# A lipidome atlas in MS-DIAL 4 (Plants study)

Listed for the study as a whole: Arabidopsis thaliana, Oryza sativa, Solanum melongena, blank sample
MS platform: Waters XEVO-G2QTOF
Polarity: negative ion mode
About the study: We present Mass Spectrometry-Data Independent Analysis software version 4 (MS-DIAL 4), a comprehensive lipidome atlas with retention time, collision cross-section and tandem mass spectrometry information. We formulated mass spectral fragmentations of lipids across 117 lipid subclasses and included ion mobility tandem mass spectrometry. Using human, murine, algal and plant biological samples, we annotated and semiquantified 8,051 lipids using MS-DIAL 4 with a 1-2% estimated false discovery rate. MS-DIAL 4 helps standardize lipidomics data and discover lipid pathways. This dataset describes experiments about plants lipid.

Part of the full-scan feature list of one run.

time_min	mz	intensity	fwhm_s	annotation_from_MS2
5.65	884.689	2.7e3	6
5.65	874.655	1.4e3	7
5.67	684.617	1.7e3	4
5.67	714.625	1.2e3	4
5.67	829.610	8.5e2	3
5.68	871.627	2.1e3	6
5.68	855.640	2.8e3	7
5.70	881.653	1.1e4	6
5.70	794.631	1.0e3	10
5.73	726.628	7.9e4	6	C43H84NO7-
5.73	840.607	2.1e4	8
5.73	743.619	1.6e4	8
5.73	716.598	1.3e4	8	C42H83NO5 [M+Cl]-
5.73	680.621	7.8e3	6	C42H83NO5 [M-H]-
5.73	764.658	4.6e3	7
5.73	765.651	4.4e3	7
5.73	778.596	3.2e3	9
5.73	843.624	3.1e3	11
5.73	696.620	2.3e3	6
5.73	838.612	1.4e3	8
5.73	795.629	1.3e3	9
5.73	912.668	1.2e3	9
5.73	767.637	1.2e3	8
5.73	770.633	1.2e3	9
5.73	977.750	1.2e3	8
5.73	844.641	1.2e3	9
5.73	768.635	1.0e3	8
5.73	782.546	8.4e2	6
5.76	764.650	3.6e3	9
5.76	824.620	2.6e3	8
5.76	779.586	8.8e2	9
5.79	812.620	4.6e3	7
5.82	916.713	8.2e3	5	C51H98NO12-
5.82	933.706	1.9e3	4
5.82	1030.692	1.3e3	3
5.82	968.679	8.5e2	8
5.83	908.684	1.9e3	2
5.84	906.683	3.4e3	6
5.84	1073.740	3.2e3	4
5.84	981.720	1.3e3	2
